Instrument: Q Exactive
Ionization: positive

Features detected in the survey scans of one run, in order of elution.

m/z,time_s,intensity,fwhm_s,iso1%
248.076,307,9.7e4,49,-
561.205,307,9.5e4,18,-
495.186,307,9.2e4,45,-
309.227,307,9.1e4,111,-
588.194,307,8.8e4,60,-
367.134,307,8.7e4,66,-
173.032,307,8.2e4,22,-
147.055,307,7.8e4,112,-
393.122,307,7.6e4,82,-
256.175,307,7.3e4,24,-
633.251,307,6.5e4,35,-
753.338,307,6.3e4,38,-
746.323,307,6.2e4,7,-
100.076,307,5.7e4,29,-
566.188,307,4.8e4,33,-
126.066,307,4.3e4,20,-
747.318,309,2.0e5,44,48
209.092,309,1.6e5,30,-
680.299,309,9.5e4,32,-
571.187,309,7.9e4,49,-
75.055,309,6.1e4,69,-
126.074,309,5.9e4,12,-
582.183,309,5.4e4,18,-
496.183,310,2.5e5,54,-
548.209,310,2.3e5,41,-
530.199,310,1.5e5,23,-
132.097,310,1.4e5,21,-
306.099,310,9.4e4,45,-
645.224,310,8.6e4,46,-
296.131,310,5.1e4,27,-
541.192,312,4.7e5,44,-
326.125,312,4.2e5,18,13
602.210,312,3.4e5,55,-
583.203,312,2.3e5,47,-
623.241,312,2.2e5,32,-
552.173,312,2.0e5,45,-
754.335,312,2.0e5,45,29
550.209,312,1.6e5,33,-
325.129,312,1.3e5,17,-
559.190,312,1.1e5,46,-
311.073,312,9.6e4,63,-
532.199,312,9.5e4,51,-
386.128,312,7.2e4,26,-
622.244,312,6.9e4,35,-
231.124,312,6.4e4,57,-
525.182,313,2.4e5,51,32
173.128,313,1.5e5,63,-
337.160,313,1.3e5,41,-
309.100,313,1.2e5,32,-
248.169,313,9.1e4,142,-
123.100,313,8.6e4,54,-
168.123,313,6.5e4,24,-
537.166,313,4.8e4,40,-
715.292,313,4.7e4,17,-
128.071,313,4.3e4,30,-
180.146,315,1.1e5,61,-
344.177,315,7.1e4,33,-
340.104,315,5.3e4,14,-
631.208,315,5.1e4,21,-
255.033,315,4.8e4,14,-
123.092,315,4.7e4,20,-
230.113,316,1.5e5,27,-
590.220,316,1.1e5,48,-
207.124,316,8.2e4,121,-
271.064,316,6.1e4,14,-
189.059,316,6.0e4,41,-
270.315,316,5.3e4,20,-
509.071,316,5.1e4,14,-
330.079,316,5.1e4,30,-
86.060,318,1.2e5,91,-
256.092,318,9.9e4,57,-
228.048,318,6.3e4,41,-
569.210,318,5.5e4,26,-
639.209,318,5.1e4,20,-
130.086,319,6.6e4,54,-
247.042,319,5.6e4,15,-
551.177,319,5.1e4,17,-
281.134,321,6.6e4,76,-
208.064,322,7.0e4,52,-
553.176,322,4.0e4,18,-
286.139,324,7.8e4,45,-
213.123,325,1.4e5,115,-
386.073,325,4.7e4,11,-
624.191,327,1.0e5,57,-
132.066,327,7.9e4,35,-
246.061,327,6.0e4,23,-
415.211,327,4.8e4,12,-
277.199,327,4.6e4,26,-
207.018,327,4.5e4,12,-
722.310,327,4.3e4,15,-
142.086,327,4.1e4,13,-
164.067,327,3.9e4,15,-
218.085,328,5.1e4,14,-
509.071,328,4.7e4,13,-
227.139,330,6.3e4,46,-
240.142,330,4.7e4,8,-
235.092,331,7.5e4,49,-
229.199,331,5.2e4,9,-
144.175,331,4.0e4,11,-
134.106,333,1.3e5,58,-
377.250,333,5.6e4,33,-
609.226,334,1.6e5,57,-
325.128,334,5.9e4,12,-
217.118,334,5.1e4,7,-
127.061,334,4.9e4,17,-
288.082,334,4.7e4,38,-
420.149,336,3.9e5,60,19
259.092,336,1.1e5,49,-
601.214,336,7.5e4,12,-
127.073,336,7.4e4,16,-
193.090,336,5.3e4,20,-
739.323,336,4.6e4,10,-
264.107,337,3.0e5,39,-
174.059,337,2.9e5,36,-
155.045,337,1.6e5,30,-
370.233,337,1.4e5,33,-
184.108,337,8.8e4,66,-
687.296,337,6.6e4,42,-
497.187,337,6.6e4,12,-
202.090,337,4.9e4,9,-
228.232,337,4.6e4,13,-
157.170,337,4.2e4,18,-
190.082,339,4.9e5,34,-
570.183,339,2.7e5,58,-
132.107,339,1.4e5,37,-
555.208,339,1.0e5,27,-
236.064,339,8.4e4,42,-
189.051,339,7.8e4,25,-
180.095,339,5.8e4,6,-
233.113,339,5.7e4,22,-
719.287,339,5.1e4,9,-
116.143,339,5.0e4,15,-
155.107,339,4.3e4,31,-
130.159,340,4.7e5,34,11
261.155,340,2.5e5,40,-
563.221,340,2.0e5,52,-
427.166,340,1.9e5,60,-
733.303,340,1.7e5,27,36
740.321,340,1.5e5,22,-
577.200,340,1.3e5,51,-
503.200,340,1.1e5,49,-
557.207,340,9.5e4,22,-
541.216,340,9.2e4,55,-
510.162,340,8.1e4,70,-
170.118,340,7.8e4,76,-
338.155,340,7.5e4,22,-
207.061,340,6.2e4,40,-
347.108,340,6.0e4,24,-
562.224,340,5.8e4,39,-
340.104,340,5.5e4,13,-
432.237,340,4.5e4,19,-
394.170,342,2.4e5,22,-
348.161,342,9.9e4,34,-
482.167,342,7.4e4,27,-
139.076,342,7.0e4,30,-
354.139,342,5.6e4,16,-
168.066,342,5.3e4,70,-
193.134,342,5.2e4,34,-
271.074,342,5.2e4,10,-
569.187,342,5.1e4,19,-
114.055,342,4.8e4,16,-
290.095,343,1.2e5,55,-
478.155,343,6.9e4,25,-
152.071,343,6.0e4,57,-
260.076,343,5.4e4,7,-
447.091,345,1.9e5,64,-
268.172,345,1.3e5,42,-
401.187,345,1.2e5,22,-
138.122,345,1.1e5,58,-
158.045,345,6.2e4,22,-
414.068,345,4.6e4,27,-
227.102,345,4.4e4,19,-
245.065,346,3.2e5,31,-
91.107,346,1.4e5,28,-
237.196,346,6.6e4,109,-
211.011,346,6.2e4,30,-
305.134,346,6.1e4,18,-
366.187,346,4.6e4,16,-
162.009,346,4.5e4,13,-
395.173,346,4.3e4,15,-
257.149,346,4.3e4,10,-
231.097,348,4.4e5,48,-
130.061,348,2.4e5,64,-
339.139,348,9.4e4,33,-
116.071,348,8.7e4,43,-
145.050,348,8.5e4,33,-
352.134,348,7.9e4,30,-
728.284,348,5.4e4,22,-
310.113,348,5.1e4,10,-
234.133,348,4.5e4,12,-
262.092,349,1.4e5,48,-
127.087,349,8.4e4,81,-
310.164,349,6.4e4,22,-
139.163,349,6.2e4,42,-
392.118,351,4.1e5,90,-
368.099,351,1.6e5,25,-
721.267,351,1.1e5,24,-
101.115,351,6.2e4,46,-
232.112,351,6.2e4,15,-
338.134,351,5.0e4,12,-
132.099,352,3.5e5,34,-
544.168,352,1.6e5,25,-
180.095,352,6.8e4,19,-
163.133,352,5.9e4,49,-
276.119,354,1.3e5,34,-
573.166,354,9.2e4,36,-
198.076,354,8.9e4,69,-
303.129,354,8.4e4,34,-
160.097,354,6.0e4,18,-
195.038,355,4.8e5,36,-
322.106,355,3.9e5,18,18
377.145,355,2.2e5,18,-
210.061,355,1.4e5,31,-
185.165,355,8.0e4,39,-
298.113,355,6.8e4,28,-
132.143,355,6.0e4,6,-
175.060,355,4.7e4,10,-
331.113,355,4.2e4,9,-
219.097,357,2.3e5,64,-
557.149,357,1.1e5,30,-
156.067,357,8.7e4,9,-
324.092,357,8.5e4,58,-
310.124,357,8.4e4,30,-
371.315,357,7.8e4,202,-
193.143,357,7.0e4,67,-
460.073,357,6.4e4,54,-
114.074,357,6.3e4,63,-
490.146,357,6.3e4,18,-
140.071,357,5.8e4,61,-
218.085,357,5.8e4,42,-
185.130,357,5.7e4,24,-
343.063,357,5.0e4,58,-
473.129,357,5.0e4,18,-
338.088,357,4.9e4,10,-
235.100,357,4.8e4,15,-
128.034,357,4.8e4,24,-
126.055,357,4.5e4,21,-
164.092,357,4.5e4,15,-
275.087,358,2.8e5,94,-
274.103,358,1.3e5,28,-
159.092,358,9.9e4,25,-
182.190,358,9.7e4,33,-
608.169,358,6.2e4,18,-
280.102,358,6.2e4,48,-
161.165,358,5.9e4,10,-
137.035,358,5.1e4,7,-
440.139,358,4.9e4,16,-
114.055,358,4.8e4,9,-
140.044,360,2.2e5,28,-
215.066,360,6.9e4,126,-
276.071,360,6.9e4,25,-
444.119,360,6.7e4,30,-
558.146,361,3.4e5,40,29
120.070,361,1.2e5,27,-
146.060,361,1.2e5,27,-
215.131,361,9.8e4,21,-
256.175,361,4.5e4,16,-
691.219,361,4.0e4,15,-
137.045,363,2.4e5,28,-
540.137,363,1.6e5,40,-
352.104,363,7.4e4,40,-
144.081,363,5.8e4,21,-
104.053,364,4.5e5,28,-
572.162,364,3.8e5,39,-
590.173,364,3.2e5,39,25
90.055,364,2.6e5,42,-
529.154,364,2.1e5,42,-
612.154,364,1.7e5,40,31
249.119,364,1.6e5,36,-
155.075,364,1.5e5,19,-
566.158,364,1.3e5,28,-
185.056,364,1.3e5,63,-
306.099,364,1.2e5,49,-
615.183,364,1.1e5,19,-
166.071,364,1.0e5,128,-
206.085,364,9.5e4,82,-
312.092,364,9.1e4,24,-
161.092,364,8.4e4,54,-
350.088,364,7.9e4,76,-
151.058,364,7.7e4,15,-
473.264,364,7.5e4,148,-
157.079,364,7.0e4,24,-
213.087,364,6.9e4,49,-
102.028,364,6.9e4,31,-
198.104,364,6.7e4,19,-
85.028,364,6.6e4,58,-
126.074,364,6.5e4,76,-
334.124,364,6.5e4,22,-
512.105,364,6.0e4,12,-
320.078,364,6.0e4,39,-
229.082,364,4.8e4,53,-
204.100,366,3.5e5,28,-
382.133,366,1.8e5,39,-
294.081,366,1.5e5,25,-
428.083,366,1.4e5,19,-
511.143,366,1.2e5,36,-
358.196,366,1.1e5,39,-
649.209,366,1.0e5,31,-
626.175,366,6.9e4,27,-
336.109,366,6.2e4,33,-
249.071,366,5.4e4,21,-
217.118,366,5.0e4,56,-
422.109,366,4.1e4,24,-
433.039,366,3.9e4,12,-
72.044,367,2.9e5,45,-
484.146,367,2.7e5,37,-
709.230,367,2.5e5,33,32
221.092,367,1.7e5,55,-
157.072,367,1.6e5,25,-
293.097,367,1.5e5,65,-
571.165,367,1.0e5,33,-
229.099,367,8.6e4,19,-
158.076,367,8.5e4,25,-
107.065,367,7.6e4,27,-
121.063,367,7.4e4,37,-
162.113,367,7.0e4,12,-
539.140,367,5.6e4,13,-
120.100,367,5.4e4,30,-
366.120,367,5.1e4,22,-
103.955,367,4.4e4,13,-
74.060,369,1.3e5,42,-
203.116,369,8.2e4,16,-
156.124,369,6.5e4,24,-
102.082,369,6.3e4,34,-
413.140,369,6.0e4,19,-
215.139,369,5.7e4,83,-
594.153,369,5.3e4,9,-
281.079,369,5.1e4,13,-
745.237,369,5.1e4,22,-
204.087,370,2.3e5,145,-
142.098,370,2.0e5,24,-
327.103,370,1.2e5,57,-
708.234,370,6.6e4,25,-
99.055,370,6.3e4,57,-
271.074,370,6.1e4,27,-
548.148,370,5.3e4,15,-
233.113,370,4.9e4,13,-
235.081,370,4.8e4,21,-
279.093,370,4.1e4,24,-
84.044,372,4.3e5,43,-
120.063,372,2.1e5,15,-
321.140,372,1.7e5,19,-
120.070,372,9.2e4,42,-
203.082,372,8.7e4,55,-
576.157,372,7.6e4,39,-
138.056,372,6.7e4,47,-
485.150,372,6.1e4,31,-
337.104,372,4.3e4,15,-
498.126,373,3.0e5,59,-
483.149,373,7.6e4,33,-
307.076,373,5.7e4,13,-
142.050,373,5.1e4,44,-
589.176,375,7.4e4,36,-
103.052,375,6.2e4,34,-
231.124,375,5.6e4,66,-
163.075,375,4.7e4,33,-
120.062,376,1.5e5,22,-
331.153,376,1.5e5,40,-
102.052,376,1.3e5,28,-
102.058,376,1.2e5,16,-
598.139,376,6.1e4,31,-
306.081,376,5.2e4,18,-
167.045,376,4.4e4,21,-
144.085,378,1.5e5,51,-
497.128,378,7.4e4,62,-
394.097,378,7.0e4,47,-
531.168,378,6.3e4,25,-
187.108,378,5.5e4,23,-
187.180,378,4.8e4,24,-
208.045,378,4.6e4,39,-
341.155,378,4.5e4,13,-
272.150,378,4.0e4,6,-
408.113,379,4.7e5,37,-
311.108,379,9.7e4,39,-
275.074,379,7.7e4,27,-
245.095,379,5.1e4,33,-
126.066,379,4.0e4,39,-
214.099,381,5.9e4,32,-
208.154,381,4.9e4,22,-
328.080,381,4.7e4,11,-
588.224,382,4.6e4,12,-
83.085,382,4.6e4,42,-
438.123,384,8.1e4,33,-
386.074,384,6.6e4,40,-
499.129,384,6.1e4,33,-
114.055,384,4.4e4,56,-
531.053,384,4.2e4,14,-
277.199,385,4.8e4,12,-
160.097,385,4.3e4,51,-
412.108,387,2.4e5,54,-
587.221,387,1.7e5,34,-
434.091,387,1.1e5,32,-
569.210,387,6.3e4,17,-
319.065,387,6.2e4,39,-
509.071,387,6.0e4,27,-
721.505,387,5.0e4,51,-
153.066,387,4.6e4,21,-
203.175,387,4.2e4,21,-
90.091,388,1.2e5,42,-
461.358,388,1.1e5,168,-
